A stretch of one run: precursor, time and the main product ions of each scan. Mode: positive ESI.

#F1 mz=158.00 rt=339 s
[[55.935,7]; [74.938,21]; [76.933,10]; [78.998,18]; [92.948,7]; [97.008,31]; [102.092,7]; [106.992,92]; [115.964,51]; [117.960,28]; [125.003,100]; [128.951,9]; [133.975,9]; [135.945,4]]

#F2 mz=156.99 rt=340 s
[[69.070,1]; [74.938,32]; [78.998,6]; [92.949,10]; [97.008,10]; [102.092,2]; [106.992,30]; [110.072,2]; [113.964,1]; [115.964,100]; [116.973,2]; [125.003,32]; [133.975,17]; [142.078,2]]

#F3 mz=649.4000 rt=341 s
[[170.995,24]; [174.990,34]; [179.037,23]; [183.032,19]; [185.011,34]; [189.006,69]; [199.026,23]; [203.022,29]; [211.026,22]; [215.021,21]; [225.042,22]; [233.084,19]; [237.042,30]; [335.152,100]]

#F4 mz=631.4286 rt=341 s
[[174.990,2]; [179.037,2]; [189.006,4]; [203.021,2]; [211.076,2]; [253.122,8]; [317.179,57]; [318.182,5]; [330.207,2]; [335.155,4]; [335.190,100]; [336.192,8]; [353.200,10]; [358.206,2]]

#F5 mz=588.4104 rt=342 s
[[334.246,1]; [361.257,1]; [379.269,1]; [390.237,1]; [447.331,5]; [448.335,1]; [457.316,1]; [474.344,2]; [560.415,13]; [561.418,2]; [588.410,100]]

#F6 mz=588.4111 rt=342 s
[[334.246,2]; [361.255,1]; [379.270,1]; [390.238,1]; [447.331,8]; [448.335,3]; [474.342,2]; [475.341,2]; [503.322,1]; [560.416,15]; [561.419,11]; [562.422,1]; [570.401,1]; [588.411,100]]

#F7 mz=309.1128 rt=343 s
[[91.055,16]; [218.073,9]; [221.096,21]; [233.096,9]; [248.083,15]; [249.091,10]; [250.099,33]; [275.070,9]; [276.078,50]; [291.102,81]; [292.106,9]; [294.089,100]; [295.092,10]; [309.113,42]]

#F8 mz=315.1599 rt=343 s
[[69.070,1]; [81.070,1]; [171.081,3]; [185.096,6]; [187.076,4]; [199.076,11]; [212.083,3]; [213.091,100]; [214.095,7]; [227.144,2]; [255.138,48]; [256.142,5]; [283.133,6]; [315.160,1]]

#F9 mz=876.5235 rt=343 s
[[296.161,3]; [518.297,55]; [519.300,8]; [610.363,6]; [627.385,7]; [638.354,29]; [639.358,8]; [645.396,13]; [646.401,3]; [669.400,4]; [749.461,6]; [848.527,18]; [849.530,6]; [876.523,100]]

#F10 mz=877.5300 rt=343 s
[[296.158,6]; [518.296,77]; [519.299,33]; [610.359,7]; [627.386,9]; [638.353,39]; [639.358,22]; [645.395,16]; [646.401,10]; [669.397,7]; [749.458,8]; [848.527,17]; [849.530,18]; [877.525,100]]

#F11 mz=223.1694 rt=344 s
[[67.055,35]; [79.055,7]; [81.070,100]; [93.070,12]; [95.086,95]; [107.086,13]; [109.102,28]; [121.102,14]; [131.086,5]; [145.102,6]; [155.975,10]; [163.148,8]; [177.957,6]; [187.148,6]]

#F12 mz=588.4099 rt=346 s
[[63.970,2]; [63.974,4]; [67.055,1]; [69.071,1]; [81.070,1]; [95.086,1]; [105.070,1]; [109.101,1]; [133.101,1]; [447.330,6]; [474.344,3]; [560.415,15]; [561.420,2]; [588.410,100]]

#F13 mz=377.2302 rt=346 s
[[55.055,26]; [67.055,55]; [69.070,41]; [79.055,34]; [81.070,72]; [83.011,100]; [83.086,23]; [91.055,24]; [93.070,52]; [95.086,69]; [105.070,26]; [107.086,30]; [119.086,26]; [317.209,40]]

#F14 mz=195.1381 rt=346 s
[[67.055,56]; [79.055,36]; [81.034,32]; [81.070,100]; [83.050,23]; [91.055,24]; [93.070,68]; [95.086,47]; [107.086,29]; [133.101,23]; [135.117,44]; [149.133,19]; [159.117,23]; [195.138,18]]

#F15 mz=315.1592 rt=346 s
[[69.070,1]; [81.070,1]; [171.081,2]; [185.096,7]; [187.076,5]; [199.075,13]; [212.083,2]; [213.091,100]; [214.095,9]; [227.143,2]; [255.138,51]; [256.141,5]; [283.133,6]; [297.186,2]]

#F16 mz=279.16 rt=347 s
[[55.055,14]; [67.055,80]; [69.071,12]; [81.070,100]; [95.086,84]; [107.086,11]; [109.102,31]; [121.101,10]; [123.044,13]; [123.117,14]; [149.060,11]; [163.075,13]; [167.034,42]; [177.055,15]]

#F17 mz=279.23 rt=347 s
[[55.055,18]; [67.055,78]; [69.070,12]; [81.070,100]; [95.086,87]; [97.102,16]; [109.101,37]; [123.044,18]; [123.117,15]; [149.060,17]; [163.075,23]; [167.034,64]; [177.055,21]; [261.148,12]]

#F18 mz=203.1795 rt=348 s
[[69.070,15]; [81.070,26]; [84.960,22]; [95.086,54]; [105.070,61]; [107.086,27]; [109.101,52]; [119.086,40]; [121.101,26]; [133.101,57]; [147.117,100]; [161.132,33]; [175.148,16]; [203.179,89]]

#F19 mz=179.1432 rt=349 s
[[55.055,24]; [67.055,85]; [79.055,59]; [81.070,100]; [83.050,35]; [91.055,44]; [93.070,49]; [95.086,86]; [97.065,43]; [105.070,26]; [119.086,42]; [133.101,30]; [161.133,24]; [179.143,75]]

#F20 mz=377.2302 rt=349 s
[[55.055,33]; [67.055,76]; [69.071,40]; [81.071,90]; [83.011,100]; [93.070,72]; [95.086,54]; [97.101,36]; [107.086,40]; [109.102,40]; [195.100,35]; [317.208,54]; [318.212,35]; [377.231,37]]

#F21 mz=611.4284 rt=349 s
[[187.984,1]; [229.844,1]; [238.992,1]; [291.990,1]; [317.208,75]; [318.211,6]; [335.207,100]; [336.209,13]; [351.181,1]; [353.217,14]; [354.220,2]; [401.734,1]]

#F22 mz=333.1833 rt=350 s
[[56.966,37]; [140.992,28]; [187.077,27]; [205.086,100]; [225.081,42]; [237.081,50]; [310.311,26]; [315.161,49]]

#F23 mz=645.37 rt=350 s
[[157.016,15]; [170.995,16]; [174.990,17]; [185.011,27]; [189.006,38]; [199.027,16]; [203.022,14]; [211.027,18]; [237.079,51]; [243.090,16]; [253.074,30]; [255.090,30]; [349.148,19]; [351.147,100]]

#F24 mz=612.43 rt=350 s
[[317.209,80]; [318.211,23]; [319.188,2]; [326.743,2]; [335.207,100]; [336.209,40]; [337.199,16]; [353.217,15]; [354.220,8]; [355.207,9]; [412.810,2]; [513.319,1]; [577.384,2]; [595.396,15]]

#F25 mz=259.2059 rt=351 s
[[55.055,20]; [83.086,21]; [105.070,45]; [117.070,27]; [129.070,24]; [131.086,25]; [133.101,22]; [143.086,27]; [145.101,25]; [147.117,30]; [157.101,19]; [161.133,33]; [189.128,100]; [259.206,46]]

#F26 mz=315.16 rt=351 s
[[64.084,3]; [171.080,3]; [185.096,7]; [187.075,5]; [189.091,2]; [199.075,12]; [212.082,2]; [213.091,100]; [214.094,8]; [227.143,2]; [255.138,49]; [256.141,5]; [283.133,7]; [315.159,2]]

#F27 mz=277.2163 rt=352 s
[[67.055,27]; [69.071,21]; [71.086,21]; [79.055,47]; [81.070,49]; [93.070,100]; [95.086,34]; [105.070,17]; [107.086,66]; [121.101,53]; [135.117,54]; [149.133,23]; [235.169,16]; [277.216,19]]

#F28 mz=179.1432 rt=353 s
[[67.055,80]; [79.055,56]; [81.071,100]; [83.050,34]; [83.086,26]; [91.055,42]; [93.070,50]; [95.086,90]; [97.065,39]; [105.070,33]; [119.086,46]; [133.101,36]; [161.133,36]; [179.144,81]]

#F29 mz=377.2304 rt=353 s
[[67.055,78]; [69.071,51]; [79.055,64]; [81.071,94]; [83.011,100]; [93.070,99]; [94.066,34]; [95.086,90]; [107.086,65]; [109.101,38]; [121.101,52]; [133.101,43]; [135.117,39]; [317.208,60]]

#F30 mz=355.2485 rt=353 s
[[67.055,25]; [69.071,12]; [79.055,10]; [81.071,34]; [83.086,11]; [93.070,23]; [95.086,16]; [107.086,15]; [109.102,9]; [121.102,11]; [133.102,9]; [135.117,10]; [149.133,13]; [177.128,100]]

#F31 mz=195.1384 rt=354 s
[[67.055,50]; [69.071,17]; [79.055,29]; [81.034,18]; [81.070,100]; [83.050,18]; [91.055,18]; [93.070,60]; [95.086,48]; [107.086,30]; [133.101,19]; [135.117,39]; [149.133,20]; [159.117,18]]

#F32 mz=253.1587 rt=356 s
[[69.034,37]; [97.065,8]; [119.086,8]; [131.085,10]; [135.080,9]; [143.086,8]; [147.080,23]; [157.101,9]; [183.117,7]; [193.101,10]; [211.112,42]; [225.127,8]; [235.148,7]; [253.158,100]]

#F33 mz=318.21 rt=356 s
[[55.055,4]; [60.045,7]; [105.070,4]; [147.080,5]; [201.091,5]; [318.212,100]]

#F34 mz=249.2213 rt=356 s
[[55.055,42]; [67.055,70]; [69.071,79]; [79.055,36]; [81.034,100]; [81.070,81]; [83.050,34]; [93.070,40]; [95.050,76]; [95.086,44]; [107.086,33]; [109.102,34]; [151.112,69]; [249.221,46]]

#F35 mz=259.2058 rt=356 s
[[93.070,28]; [95.086,26]; [105.070,48]; [119.086,30]; [131.086,26]; [133.101,31]; [143.086,27]; [147.117,40]; [157.101,33]; [161.132,42]; [171.117,35]; [185.132,30]; [241.195,43]; [259.206,100]]

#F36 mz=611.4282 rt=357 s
[[56.893,1]; [60.022,1]; [70.051,1]; [195.019,1]; [247.258,1]; [317.209,76]; [318.208,6]; [335.207,100]; [336.209,15]; [353.218,23]; [354.219,2]; [406.918,2]; [469.460,1]; [551.241,6]]

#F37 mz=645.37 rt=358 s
[[170.995,28]; [174.990,48]; [181.052,39]; [185.011,34]; [189.006,66]; [199.027,62]; [201.042,35]; [282.076,26]; [295.084,48]; [296.092,23]; [297.100,28]; [309.100,58]; [351.147,100]; [369.158,62]]

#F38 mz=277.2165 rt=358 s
[[67.055,70]; [69.071,64]; [79.055,54]; [81.034,58]; [81.071,78]; [93.070,100]; [95.050,47]; [95.086,39]; [105.070,36]; [107.086,60]; [109.102,32]; [133.101,37]; [151.112,31]; [277.217,39]]

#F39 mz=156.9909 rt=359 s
[[74.938,32]; [78.998,3]; [92.949,10]; [97.008,6]; [102.092,2]; [106.992,19]; [110.072,1]; [115.964,100]; [116.973,2]; [125.003,20]; [133.975,18]; [142.078,1]; [156.991,1]]

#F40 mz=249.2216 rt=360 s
[[55.055,18]; [67.055,64]; [69.071,30]; [79.055,23]; [81.070,89]; [83.086,15]; [93.070,35]; [95.086,100]; [107.086,23]; [109.101,62]; [119.086,16]; [123.117,23]; [133.101,26]; [249.221,26]]

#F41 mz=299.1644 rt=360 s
[[57.071,2]; [69.071,2]; [81.070,3]; [83.086,3]; [95.086,4]; [109.101,3]; [131.086,2]; [157.101,3]; [171.117,3]; [185.096,5]; [225.164,4]; [253.159,3]; [255.174,25]; [299.164,100]]

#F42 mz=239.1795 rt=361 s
[[55.055,16]; [69.070,26]; [95.086,78]; [97.101,19]; [109.101,46]; [131.086,69]; [143.085,16]; [145.101,17]; [155.085,100]; [157.101,29]; [169.101,67]; [183.117,51]; [197.132,22]; [239.180,40]]

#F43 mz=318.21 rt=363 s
[[81.071,10]; [88.001,7]; [91.024,8]; [93.070,10]; [95.086,9]; [109.103,7]; [140.849,7]; [199.133,11]; [221.985,8]; [318.211,100]]

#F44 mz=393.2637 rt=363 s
[[67.055,38]; [71.086,100]; [79.055,42]; [81.070,59]; [93.070,71]; [95.086,49]; [99.081,54]; [107.086,38]; [121.101,27]; [133.101,24]; [135.117,43]; [151.112,28]; [161.132,24]; [179.143,80]]

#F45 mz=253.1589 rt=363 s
[[59.050,28]; [131.086,16]; [143.086,15]; [155.085,15]; [167.086,18]; [171.117,15]; [180.093,17]; [193.101,22]; [195.117,100]; [207.117,12]; [209.133,65]; [211.148,19]; [235.148,18]; [253.159,27]]

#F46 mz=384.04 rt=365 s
[[257.082,2]; [285.075,8]; [343.010,10]; [345.999,8]; [359.005,2]; [360.024,5]; [361.022,80]; [362.025,6]; [373.994,4]; [375.001,27]; [376.004,3]; [379.033,100]; [380.035,9]; [384.039,3]]

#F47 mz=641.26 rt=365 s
[[167.037,16]; [170.995,18]; [171.032,14]; [174.990,37]; [181.052,22]; [185.011,38]; [189.006,100]; [195.068,18]; [199.026,21]; [203.021,36]; [211.026,16]; [225.042,17]; [229.037,16]; [337.167,14]]

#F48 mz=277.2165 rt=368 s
[[67.055,29]; [69.071,22]; [79.055,52]; [81.070,44]; [93.070,100]; [95.086,33]; [105.070,18]; [107.086,57]; [119.086,18]; [121.102,44]; [133.101,19]; [135.117,41]; [149.133,26]; [277.216,18]]

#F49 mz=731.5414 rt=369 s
[[248.162,1]; [280.199,3]; [379.268,5]; [389.252,6]; [446.335,9]; [447.335,2]; [492.341,3]; [505.372,2]; [506.368,18]; [507.371,2]; [600.444,2]; [672.504,10]; [673.511,2]; [731.541,100]]

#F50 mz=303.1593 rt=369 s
[[167.070,49]; [187.075,28]; [197.133,15]; [201.091,26]; [205.086,27]; [225.128,26]; [229.086,21]; [229.122,27]; [243.138,100]; [253.122,18]; [257.154,21]; [271.132,20]; [285.149,15]; [303.161,27]]

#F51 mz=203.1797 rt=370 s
[[81.070,21]; [93.070,14]; [95.086,58]; [105.070,22]; [107.086,34]; [109.102,40]; [119.086,23]; [121.101,18]; [123.117,8]; [133.101,24]; [147.117,45]; [161.132,19]; [175.148,11]; [203.179,100]]

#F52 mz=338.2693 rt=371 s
[[67.055,58]; [69.071,32]; [81.070,71]; [93.070,32]; [95.086,62]; [107.086,19]; [109.102,35]; [121.101,41]; [139.112,35]; [278.248,30]; [292.264,22]; [296.258,100]; [310.274,41]; [338.269,23]]

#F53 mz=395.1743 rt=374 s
[[57.071,3]; [69.071,4]; [81.070,4]; [85.065,3]; [93.070,3]; [95.086,5]; [98.097,100]; [109.102,3]; [147.117,3]; [182.154,14]; [189.006,3]; [311.117,50]; [312.119,4]; [395.174,3]]

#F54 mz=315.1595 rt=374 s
[[57.071,2]; [64.055,5]; [171.081,3]; [185.096,7]; [187.076,4]; [199.076,12]; [212.085,3]; [213.091,100]; [214.095,8]; [227.143,2]; [255.138,52]; [256.142,5]; [283.133,6]; [315.162,4]]

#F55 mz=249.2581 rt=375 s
[[55.055,10]; [57.071,11]; [67.055,18]; [69.071,21]; [71.086,6]; [81.070,57]; [83.086,22]; [95.086,100]; [96.090,4]; [97.102,9]; [109.102,58]; [123.117,35]; [137.133,8]; [151.148,4]]

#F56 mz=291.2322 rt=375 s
[[64.059,19]; [67.055,34]; [69.071,24]; [79.055,51]; [81.070,54]; [93.070,100]; [95.086,45]; [107.086,76]; [109.101,24]; [119.086,24]; [121.102,71]; [133.101,22]; [135.117,81]; [149.133,49]]

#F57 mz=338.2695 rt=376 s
[[60.045,11]; [67.055,21]; [69.071,11]; [71.086,10]; [81.070,31]; [83.086,11]; [95.086,26]; [109.102,13]; [121.101,10]; [140.107,14]; [261.221,14]; [278.248,27]; [296.258,100]; [338.268,11]]

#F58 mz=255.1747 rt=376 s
[[85.065,17]; [95.086,27]; [111.081,87]; [131.086,32]; [143.086,37]; [155.086,41]; [157.101,17]; [171.117,15]; [181.101,100]; [185.096,16]; [195.117,38]; [197.133,45]; [211.148,26]; [237.164,30]]

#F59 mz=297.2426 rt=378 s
[[57.071,19]; [67.055,23]; [69.070,21]; [71.086,20]; [81.070,31]; [93.070,14]; [95.086,36]; [109.101,15]; [121.101,11]; [135.117,10]; [153.127,10]; [169.159,18]; [183.138,100]; [251.236,11]]

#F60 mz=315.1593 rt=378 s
[[81.070,2]; [95.086,1]; [109.102,2]; [171.081,2]; [185.096,7]; [187.076,6]; [199.075,11]; [212.083,3]; [213.091,100]; [214.094,7]; [227.142,2]; [255.138,52]; [256.141,5]; [283.132,6]]

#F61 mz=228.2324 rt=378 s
[[57.071,9]; [67.055,2]; [69.071,2]; [71.086,3]; [74.061,4]; [81.070,2]; [83.086,2]; [85.102,1]; [88.076,20]; [102.092,11]; [109.101,2]; [116.107,4]; [130.123,2]; [228.232,100]]

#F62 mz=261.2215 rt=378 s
[[67.055,48]; [79.055,41]; [81.070,70]; [93.070,63]; [95.086,73]; [107.086,61]; [109.101,32]; [121.101,60]; [131.086,35]; [135.117,43]; [149.096,34]; [149.133,30]; [243.211,54]; [261.221,100]]

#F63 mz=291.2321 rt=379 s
[[55.055,20]; [67.055,33]; [69.071,22]; [79.055,50]; [81.070,50]; [93.070,100]; [95.086,49]; [107.086,84]; [109.102,20]; [119.086,23]; [121.101,75]; [133.101,20]; [135.117,85]; [149.133,45]]

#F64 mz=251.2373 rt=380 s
[[55.019,44]; [55.055,32]; [57.071,31]; [67.055,42]; [69.070,100]; [81.070,60]; [83.086,65]; [93.070,32]; [95.086,84]; [97.102,28]; [109.101,39]; [121.101,26]; [135.117,29]; [153.127,64]]

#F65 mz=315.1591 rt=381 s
[[69.070,2]; [109.101,5]; [171.081,3]; [185.096,6]; [187.075,5]; [199.075,11]; [212.083,3]; [213.091,100]; [214.095,8]; [227.143,2]; [255.138,49]; [256.141,5]; [283.132,6]; [315.159,2]]

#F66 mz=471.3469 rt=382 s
[[81.070,53]; [95.086,78]; [105.070,51]; [107.086,58]; [109.101,58]; [119.086,71]; [121.102,56]; [133.101,42]; [135.117,60]; [147.117,33]; [175.148,68]; [189.164,100]; [191.180,48]; [205.159,31]]

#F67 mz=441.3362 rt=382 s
[[69.070,33]; [81.070,78]; [95.086,100]; [107.086,29]; [109.101,55]; [119.086,24]; [121.101,29]; [123.117,44]; [133.101,33]; [135.117,24]; [137.132,84]; [147.117,24]; [187.148,42]; [191.179,23]]

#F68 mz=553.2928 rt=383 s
[[83.086,1]; [93.070,1]; [107.086,1]; [109.102,1]; [121.102,1]; [321.146,33]; [322.149,2]; [347.163,1]; [392.159,3]; [393.165,1]; [493.258,2]; [509.302,28]; [510.305,6]; [553.292,100]]

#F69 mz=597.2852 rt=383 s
[[63.915,11]; [95.086,3]; [439.190,3]; [441.206,3]; [467.181,3]; [469.200,9]; [481.200,3]; [491.259,2]; [495.216,100]; [496.220,17]; [509.268,3]; [519.254,3]; [537.263,67]; [538.268,12]]

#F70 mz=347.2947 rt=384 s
[[67.055,11]; [69.070,100]; [81.070,24]; [83.086,9]; [93.070,17]; [95.086,24]; [107.086,22]; [109.101,14]; [119.086,7]; [121.101,20]; [123.117,7]; [133.101,7]; [135.117,15]; [149.132,9]]

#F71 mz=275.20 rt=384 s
[[67.055,37]; [69.070,36]; [81.070,51]; [91.055,48]; [93.070,40]; [95.086,48]; [105.070,90]; [107.086,40]; [119.086,76]; [133.101,100]; [145.101,38]; [147.117,97]; [159.116,33]; [275.200,98]]

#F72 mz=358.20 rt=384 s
[[57.070,2]; [133.101,2]; [139.021,12]; [153.037,5]; [161.096,2]; [162.104,2]; [179.052,12]; [193.068,2]; [194.076,5]; [195.084,22]; [315.141,2]; [343.172,100]; [344.176,10]; [358.196,71]]

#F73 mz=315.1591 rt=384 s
[[69.070,3]; [109.101,2]; [171.081,3]; [185.096,7]; [187.076,4]; [199.075,13]; [212.082,3]; [213.091,100]; [214.094,8]; [227.143,2]; [255.138,51]; [256.141,6]; [283.133,7]; [315.158,2]]

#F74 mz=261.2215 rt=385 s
[[67.055,68]; [79.055,49]; [81.070,91]; [93.070,98]; [95.086,100]; [107.086,70]; [109.101,49]; [121.101,91]; [133.101,38]; [135.117,79]; [149.132,53]; [161.132,39]; [243.211,96]; [261.221,94]]

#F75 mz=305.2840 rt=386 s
[[57.071,47]; [69.071,68]; [81.070,90]; [83.086,50]; [95.086,100]; [107.086,48]; [109.102,82]; [119.086,41]; [121.101,52]; [123.117,48]; [133.101,39]; [135.117,43]; [147.117,50]; [161.132,45]]

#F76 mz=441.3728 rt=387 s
[[69.071,43]; [81.070,50]; [83.086,32]; [95.086,92]; [107.086,56]; [109.101,100]; [119.086,30]; [121.101,51]; [123.117,29]; [133.101,27]; [135.117,42]; [147.117,33]; [149.132,31]; [161.133,41]]

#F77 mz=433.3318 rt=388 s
[[55.055,18]; [67.055,27]; [71.086,100]; [81.070,36]; [93.070,21]; [95.086,63]; [99.081,60]; [105.070,33]; [109.102,22]; [119.086,35]; [131.086,29]; [133.101,18]; [139.111,19]; [145.101,18]]

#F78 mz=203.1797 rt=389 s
[[81.070,20]; [84.960,25]; [91.055,19]; [93.070,13]; [95.086,38]; [105.070,34]; [107.086,22]; [109.101,25]; [119.086,46]; [121.101,37]; [133.101,62]; [147.117,53]; [161.132,32]; [203.179,100]]

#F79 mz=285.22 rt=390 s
[[57.071,16]; [69.070,19]; [71.086,12]; [109.101,18]; [135.081,13]; [159.080,14]; [161.096,62]; [173.096,21]; [175.112,100]; [201.127,54]; [215.143,16]; [229.159,15]; [233.900,18]; [285.220,29]]

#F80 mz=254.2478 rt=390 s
[[55.055,30]; [57.071,64]; [69.070,91]; [71.086,35]; [81.070,52]; [83.086,100]; [95.086,47]; [97.065,26]; [97.101,69]; [100.076,26]; [109.101,30]; [114.091,28]; [121.101,28]; [135.117,36]]

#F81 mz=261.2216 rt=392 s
[[67.055,47]; [79.055,56]; [81.070,72]; [93.070,100]; [95.086,62]; [107.086,84]; [109.102,34]; [121.101,91]; [135.117,72]; [149.133,58]; [161.133,29]; [163.148,44]; [243.211,51]; [261.221,66]]

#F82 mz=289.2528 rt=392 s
[[69.034,23]; [69.071,34]; [81.070,100]; [93.070,28]; [95.086,71]; [107.086,40]; [109.065,36]; [109.102,54]; [119.086,26]; [121.101,30]; [123.117,34]; [133.101,30]; [147.117,24]; [151.112,88]]

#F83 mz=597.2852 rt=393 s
[[413.173,3]; [439.184,5]; [467.180,2]; [469.201,12]; [470.204,2]; [481.201,2]; [494.209,3]; [495.216,100]; [496.219,15]; [509.270,4]; [519.252,2]; [537.264,70]; [538.267,13]; [597.288,4]]

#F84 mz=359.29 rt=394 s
[[60.045,30]; [81.070,33]; [85.065,24]; [95.086,73]; [107.086,33]; [109.102,100]; [121.101,42]; [123.117,21]; [127.112,46]; [133.101,49]; [135.117,37]; [173.133,26]; [189.163,25]; [229.195,28]]

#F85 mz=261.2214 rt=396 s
[[67.055,44]; [79.055,56]; [81.071,67]; [93.070,100]; [95.086,57]; [107.086,73]; [121.102,67]; [131.086,49]; [135.117,51]; [145.101,40]; [159.117,38]; [173.133,37]; [243.211,88]; [261.222,55]]

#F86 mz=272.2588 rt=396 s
[[55.055,44]; [57.071,59]; [69.071,100]; [71.086,34]; [81.071,32]; [83.086,89]; [85.102,19]; [95.086,33]; [97.102,62]; [100.076,20]; [107.086,23]; [109.102,25]; [121.102,19]; [135.117,19]]

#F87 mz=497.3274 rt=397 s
[[81.071,15]; [83.050,100]; [95.086,15]; [107.086,16]; [109.102,17]; [119.086,21]; [121.102,44]; [133.102,21]; [135.117,17]; [145.102,11]; [147.117,11]; [159.118,13]; [201.128,10]; [229.123,10]]

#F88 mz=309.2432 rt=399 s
[[55.055,24]; [57.071,15]; [67.055,55]; [69.071,56]; [79.055,21]; [81.070,100]; [83.086,50]; [93.070,38]; [95.086,87]; [97.102,27]; [107.086,31]; [109.102,46]; [121.102,52]; [135.117,39]]

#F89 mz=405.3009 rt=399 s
[[55.055,18]; [67.055,55]; [69.071,21]; [79.055,14]; [81.071,100]; [83.086,18]; [93.070,23]; [95.086,83]; [107.086,21]; [109.102,44]; [121.101,22]; [123.117,20]; [127.076,41]; [135.117,17]]

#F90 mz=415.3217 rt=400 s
[[81.070,68]; [95.086,100]; [107.086,67]; [109.102,75]; [119.086,51]; [121.102,86]; [133.101,53]; [135.117,88]; [147.117,61]; [149.133,75]; [159.117,66]; [173.133,75]; [177.128,67]; [191.144,94]]

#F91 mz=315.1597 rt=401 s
[[69.071,2]; [81.070,2]; [109.101,2]; [171.081,4]; [185.096,7]; [187.076,5]; [199.076,13]; [212.083,2]; [213.091,100]; [214.095,8]; [227.143,2]; [255.138,51]; [256.142,5]; [283.133,6]]

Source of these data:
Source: Euphorbiaceae
Acquired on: Q-Exactive Plus
Preparation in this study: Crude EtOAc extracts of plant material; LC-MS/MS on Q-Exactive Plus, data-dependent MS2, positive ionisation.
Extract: ethyl acetate
Setting: New Caledonia
Material: plant crude extract
Method: Q-Exactive Plus, ddMS2, positive mode
Dataset: New Caledonian Euphorbiaceae part2
Accession: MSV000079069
